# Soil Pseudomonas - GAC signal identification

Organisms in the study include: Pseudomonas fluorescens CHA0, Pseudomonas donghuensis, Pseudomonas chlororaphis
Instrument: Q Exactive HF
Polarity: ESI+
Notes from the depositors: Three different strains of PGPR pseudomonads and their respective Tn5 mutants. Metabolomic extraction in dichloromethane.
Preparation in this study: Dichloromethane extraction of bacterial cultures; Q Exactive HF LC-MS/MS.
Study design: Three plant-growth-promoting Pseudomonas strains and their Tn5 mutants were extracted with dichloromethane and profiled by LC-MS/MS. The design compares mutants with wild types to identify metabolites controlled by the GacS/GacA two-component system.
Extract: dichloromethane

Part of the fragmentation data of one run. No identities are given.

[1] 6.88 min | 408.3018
57.070 [1761]
94.078 [1110]
135.117 [562]
225.052 [460]
281.154 [718]
295.169 [429]
309.220 [1065]
337.169 [571]
337.216 [9204]
351.232 [2893]
352.239 [1141]
365.284 [914]
393.279 [3735]
408.302 [10000]

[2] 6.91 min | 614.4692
57.071 [1552]
74.097 [10000]
317.130 [1703]
373.192 [3755]
429.254 [8105]
485.317 [3843]
541.380 [1503]

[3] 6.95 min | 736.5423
57.071 [1589]
74.097 [10000]
439.201 [803]
495.266 [1752]
551.327 [2388]
607.391 [1660]
663.454 [1135]

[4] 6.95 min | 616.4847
57.071 [1392]
74.097 [10000]
319.146 [1161]
375.208 [2371]
431.270 [5830]
487.333 [2698]
543.395 [1036]

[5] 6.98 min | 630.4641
57.070 [2279]
74.097 [10000]
77.007 [454]
251.045 [1549]
303.334 [1550]
307.108 [2012]
355.748 [500]
363.172 [2651]
419.233 [1321]
475.293 [522]

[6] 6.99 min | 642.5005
57.070 [1473]
74.097 [10000]
303.326 [785]
345.161 [612]
401.222 [2211]
457.285 [3584]
513.349 [5884]
569.411 [2407]

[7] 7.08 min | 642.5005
57.070 [1628]
74.097 [10000]
222.072 [1587]
225.859 [624]
265.269 [525]
267.284 [735]
345.159 [1148]
401.223 [2803]
457.284 [4478]
470.353 [606]
513.350 [5913]
547.663 [655]
569.407 [1376]

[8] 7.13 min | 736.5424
57.070 [1881]
74.097 [10000]
439.200 [662]
495.263 [1104]
551.327 [975]
607.390 [404]

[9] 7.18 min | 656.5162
57.070 [1514]
74.097 [10000]
140.822 [441]
163.888 [460]
261.190 [475]
272.186 [485]
348.065 [434]
359.176 [601]
415.239 [1236]
471.301 [3022]
527.365 [5723]
583.425 [1827]

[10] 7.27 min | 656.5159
57.070 [1649]
74.097 [10000]
359.177 [688]
415.241 [2017]
471.302 [4338]
527.365 [4812]
583.429 [2239]

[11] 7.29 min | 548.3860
57.070 [1119]
74.097 [10000]
218.695 [1021]

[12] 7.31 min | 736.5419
57.070 [1117]
74.097 [10000]
383.140 [508]
439.201 [1079]
495.265 [1713]
551.325 [1311]
607.388 [737]

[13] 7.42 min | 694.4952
57.071 [1284]
74.097 [10000]
341.095 [449]
397.156 [444]
453.216 [859]
509.278 [466]

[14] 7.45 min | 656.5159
57.070 [1615]
69.070 [416]
74.097 [10000]
359.177 [1482]
415.239 [3086]
471.301 [8140]
527.364 [3765]
583.425 [1460]

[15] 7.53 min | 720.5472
57.070 [1301]
74.097 [4907]
303.333 [767]
423.207 [1541]
479.271 [4102]
535.333 [10000]
591.396 [4009]
647.459 [1863]

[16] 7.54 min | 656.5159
57.071 [2086]
69.071 [798]
74.097 [10000]
122.913 [424]
148.066 [409]
193.926 [439]
220.965 [481]
359.174 [610]
415.239 [1669]
471.302 [4897]
527.363 [3396]
583.425 [948]

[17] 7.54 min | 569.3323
74.097 [1292]
240.983 [8784]
254.963 [10000]
254.998 [3113]
256.978 [4932]
258.993 [2421]
268.978 [1659]
270.993 [919]
272.973 [2308]
274.989 [3245]
323.061 [7402]
325.078 [1515]
337.039 [1048]
339.057 [1818]
405.139 [5322]
407.155 [2285]
487.216 [1449]
489.230 [719]

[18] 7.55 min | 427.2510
81.070 [753]
197.011 [2278]
198.990 [1852]
213.006 [3379]
214.986 [6147]
217.001 [865]
225.034 [1034]
229.001 [10000]
230.980 [746]
232.996 [2795]
247.012 [3916]
248.990 [1173]
265.073 [1863]
279.090 [1288]
281.069 [2793]
297.063 [1631]
315.071 [828]
427.251 [5879]

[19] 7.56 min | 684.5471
57.070 [1803]
63.057 [505]
74.097 [10000]
303.307 [713]
303.341 [1063]
387.203 [668]
443.269 [1835]
499.336 [3394]
506.158 [572]
555.395 [5269]
611.452 [1716]

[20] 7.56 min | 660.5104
57.071 [1473]
74.097 [10000]
251.046 [1266]
307.109 [1512]
363.171 [2283]
419.235 [723]

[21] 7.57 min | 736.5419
57.070 [1042]
74.097 [10000]
303.324 [510]
363.171 [412]
439.199 [406]
495.264 [1118]
551.326 [458]

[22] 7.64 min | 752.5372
57.071 [1534]
74.097 [10000]
399.135 [459]
455.195 [950]
511.256 [553]
567.323 [656]
623.378 [425]

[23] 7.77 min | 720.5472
57.071 [1462]
74.097 [9346]
385.229 [826]
423.208 [1433]
479.270 [3474]
535.333 [10000]
591.395 [3574]
647.459 [819]

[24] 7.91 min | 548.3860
57.071 [1187]
74.097 [10000]
218.918 [2505]
303.336 [537]

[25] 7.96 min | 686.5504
57.071 [3196]
74.097 [10000]
91.058 [445]
149.095 [710]
277.084 [473]
303.326 [1157]
333.147 [1251]
389.209 [1300]
419.202 [415]
445.271 [661]

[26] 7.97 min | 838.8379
90.977 [4758]
158.964 [5142]
226.951 [10000]
303.327 [1004]
362.925 [1604]
430.915 [412]

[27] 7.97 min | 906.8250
90.977 [4163]
158.964 [4158]
226.951 [10000]
362.923 [1744]
430.915 [875]

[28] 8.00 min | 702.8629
90.977 [7300]
158.964 [5972]
226.951 [10000]
362.926 [632]

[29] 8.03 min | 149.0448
73.047 [3673]
75.027 [1747]
91.058 [10000]
121.028 [4959]
122.071 [4295]
140.083 [1987]
149.045 [4664]

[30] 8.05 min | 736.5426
57.070 [1764]
74.097 [10000]
226.951 [405]
327.073 [408]
383.140 [487]
439.199 [413]
495.266 [1177]
551.325 [598]
607.390 [428]

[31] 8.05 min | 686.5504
57.071 [3787]
74.097 [10000]
221.032 [2043]
239.105 [775]
333.147 [1410]
389.210 [734]
401.942 [646]
445.273 [1091]
472.469 [656]
473.163 [837]

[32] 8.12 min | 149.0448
73.047 [3067]
75.026 [2214]
91.058 [10000]
93.037 [4480]
121.028 [5471]
149.044 [4984]

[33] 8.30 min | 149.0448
64.916 [1062]
73.047 [4718]
75.027 [2756]
91.058 [10000]
93.037 [3066]
113.964 [1318]
115.970 [1450]
117.130 [1087]
121.028 [4076]
121.064 [1149]
149.044 [5005]

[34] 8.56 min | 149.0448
65.039 [1798]
68.910 [825]
73.047 [3337]
75.026 [2659]
91.058 [10000]
93.037 [3560]
107.906 [951]
115.970 [2668]
116.966 [1371]
118.866 [892]
121.028 [4158]
138.986 [1201]
149.045 [4812]

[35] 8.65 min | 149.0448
51.983 [1033]
73.047 [5363]
75.026 [2204]
91.058 [10000]
93.037 [5267]
93.054 [1159]
113.964 [1280]
115.970 [2956]
121.028 [4127]
121.038 [1215]
138.987 [1109]
143.927 [1308]
149.045 [5130]

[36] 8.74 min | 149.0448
73.047 [4431]
75.027 [1858]
79.949 [944]
91.058 [10000]
92.032 [958]
93.037 [5859]
93.043 [980]
107.906 [993]
115.970 [2423]
116.965 [1179]
121.028 [2362]
149.044 [5020]

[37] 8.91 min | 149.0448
73.047 [4001]
75.027 [2698]
79.054 [1024]
91.058 [10000]
93.037 [5698]
107.907 [1236]
115.970 [1665]
116.966 [1296]
121.028 [3210]
121.039 [895]
149.045 [4902]

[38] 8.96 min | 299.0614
63.031 [582]
91.058 [817]
101.951 [629]
106.062 [672]
146.169 [680]
221.134 [888]
221.172 [897]
268.997 [1364]
283.030 [2595]
285.028 [4580]
299.061 [10000]

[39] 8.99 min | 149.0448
56.957 [776]
65.039 [980]
73.047 [3474]
75.027 [1954]
91.058 [10000]
93.038 [4177]
107.906 [1155]
115.970 [1986]
121.028 [2295]
121.038 [691]
143.927 [1081]
149.045 [4697]

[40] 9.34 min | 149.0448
73.047 [2771]
75.027 [2830]
81.970 [732]
91.058 [10000]
93.037 [4556]
115.970 [1188]
116.967 [721]
121.028 [2286]
121.039 [896]
143.978 [757]
149.045 [5020]

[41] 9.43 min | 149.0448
68.094 [770]
73.047 [4465]
75.027 [3254]
91.058 [10000]
93.037 [5127]
107.906 [950]
115.970 [1312]
121.028 [3098]
121.065 [1123]
131.032 [1206]
149.044 [6309]

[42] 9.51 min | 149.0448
65.039 [1194]
73.047 [3838]
75.027 [2720]
91.058 [10000]
93.037 [5566]
115.970 [1516]
116.966 [853]
121.028 [2722]
149.045 [6294]

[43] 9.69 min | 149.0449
63.987 [782]
65.039 [814]
73.047 [4260]
75.027 [2477]
91.004 [819]
91.058 [10000]
93.037 [5352]
107.906 [1197]
115.970 [1830]
121.028 [3108]
133.015 [821]
149.045 [5176]

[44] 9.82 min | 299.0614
73.047 [600]
81.093 [436]
91.058 [1135]
94.070 [350]
192.928 [454]
204.137 [427]
223.055 [886]
260.799 [404]
264.898 [430]
267.900 [407]
268.995 [980]
283.031 [1853]
285.028 [3206]
299.061 [10000]

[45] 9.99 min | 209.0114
53.034 [1900]
64.969 [2015]
89.124 [1934]
91.058 [2500]
207.031 [2769]
209.013 [10000]

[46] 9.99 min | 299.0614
73.047 [1248]
89.863 [843]
91.058 [1576]
145.160 [1148]
221.132 [2607]
221.154 [891]
268.995 [2832]
283.027 [1476]
285.027 [9375]
299.061 [10000]

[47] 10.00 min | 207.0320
91.058 [8770]
182.880 [5791]
192.980 [10000]
207.033 [8154]
